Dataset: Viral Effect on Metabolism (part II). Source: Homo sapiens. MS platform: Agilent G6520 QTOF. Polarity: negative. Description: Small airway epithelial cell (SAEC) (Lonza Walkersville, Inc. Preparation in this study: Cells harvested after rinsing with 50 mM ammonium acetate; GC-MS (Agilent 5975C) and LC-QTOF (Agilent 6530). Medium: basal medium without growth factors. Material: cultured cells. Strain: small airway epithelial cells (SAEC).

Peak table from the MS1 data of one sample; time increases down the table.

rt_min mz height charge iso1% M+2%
2.38 834.603 2.2e3 1 57 -
2.38 852.549 2.0e3 1 49 -
2.38 856.606 1.8e3 1 68 -
2.38 129.091 1.7e3 - - -
2.38 880.578 1.7e3 - - -
2.38 365.262 1.6e3 - - -
2.38 657.482 1.5e3 - - -
2.38 1015.984 1.4e3 1 64 -
2.38 211.133 1.3e3 - - -
2.38 659.494 1.3e3 - - -
2.40 758.567 4.0e3 - - -
2.40 735.537 4.0e3 - - -
2.40 697.479 3.8e3 - - -
2.40 737.535 3.6e3 - - -
2.40 736.524 3.4e3 - - -
2.40 236.178 3.2e3 - - -
2.40 756.555 3.1e3 - - -
2.40 726.531 3.0e3 1 53 -
2.40 814.560 3.0e3 1 60 -
2.40 753.544 2.9e3 - - -
2.40 618.481 2.8e3 - - -
2.40 739.529 2.7e3 - - -
2.40 685.513 2.0e3 - - -
2.40 810.669 2.0e3 - - -
2.40 702.532 1.9e3 - - -
2.40 191.020 1.5e3 - - -
2.40 840.576 1.3e3 - - -
2.41 734.536 3.3e3 - - -
2.41 733.545 3.2e3 - - -
2.41 736.534 3.2e3 - - -
2.41 540.362 2.4e3 - - -
2.41 687.542 1.6e3 - - -
2.43 554.343 3.4e3 - - -
2.43 439.078 2.5e3 - - -
2.43 581.367 2.3e3 - - -
2.43 580.360 2.1e3 - - -
2.43 556.326 2.1e3 - - -
2.43 760.560 1.9e3 - - -
2.43 388.159 1.6e3 - - -
2.43 552.333 1.4e3 - - -
2.43 299.116 1.4e3 - - -
2.43 352.856 1.3e3 - - -
2.45 433.294 2.7e3 - - -
2.46 356.103 3.0e3 - - -
2.46 774.548 2.8e3 - - -
2.46 894.947 2.4e3 - - -
2.46 385.074 1.9e3 - - -
2.46 415.041 1.5e3 - - -
2.48 1092.658 2.8e3 1 54 -
2.48 1094.673 2.7e3 1 51 -
2.48 247.058 1.7e3 - - -
2.48 727.187 1.6e3 - - -
2.48 275.219 1.5e3 - - -
2.48 781.587 1.4e3 - - -
2.48 365.100 1.4e3 - - -
2.50 266.090 2.6e3 - - -
2.50 296.082 2.2e3 - - -
2.50 1090.642 1.8e3 1 59 -
2.50 181.067 1.3e3 - - -
2.51 738.510 3.6e3 1 68 -
2.51 746.524 3.2e3 - - -
2.51 1064.629 2.3e3 1 61 -
2.51 743.170 1.9e3 - - -
2.51 386.817 1.3e3 - - -
2.55 720.495 2.9e3 1 56 -
2.55 741.184 1.8e3 - - -
2.55 1082.637 1.8e3 1 63 -
2.56 383.106 1.3e3 - - -
2.60 670.479 3.2e3 1 44 -
2.60 706.209 3.1e3 - - -
2.60 646.476 1.5e3 - - -
2.60 264.160 1.3e3 - - -
2.60 662.472 1.3e3 - - -
2.60 315.254 1.2e3 - - -
2.61 660.461 3.5e3 1 41 -
2.61 644.464 3.1e3 1 42 -
2.61 287.102 1.6e3 - - -
2.63 1058.637 4.2e3 1 51 25
2.63 729.559 3.7e3 1 44 -
2.63 1030.608 2.5e3 1 58 26
2.63 1041.631 2.2e3 - - -
2.63 1028.593 1.9e3 - - -
2.63 344.980 1.5e3 - - -
2.63 732.518 1.4e3 - - -
2.65 239.076 3.5e3 - - -
2.65 844.946 3.0e3 - - -
2.65 1085.658 2.9e3 1 87 -
2.65 722.183 1.6e3 1 65 -
2.65 746.544 1.3e3 - - -
2.65 165.023 1.3e3 - - -
2.66 544.965 2.6e3 - - -
2.66 1070.670 2.2e3 1 64 33
2.66 477.324 1.4e3 - - -
2.66 149.046 1.3e3 - - -
2.68 302.067 1.6e3 - - -
2.70 494.968 2.5e3 - - -
2.70 405.104 1.7e3 - - -
2.70 543.155 1.6e3 - - -
2.71 353.049 3.5e3 - - -
2.71 744.952 3.3e3 - - -
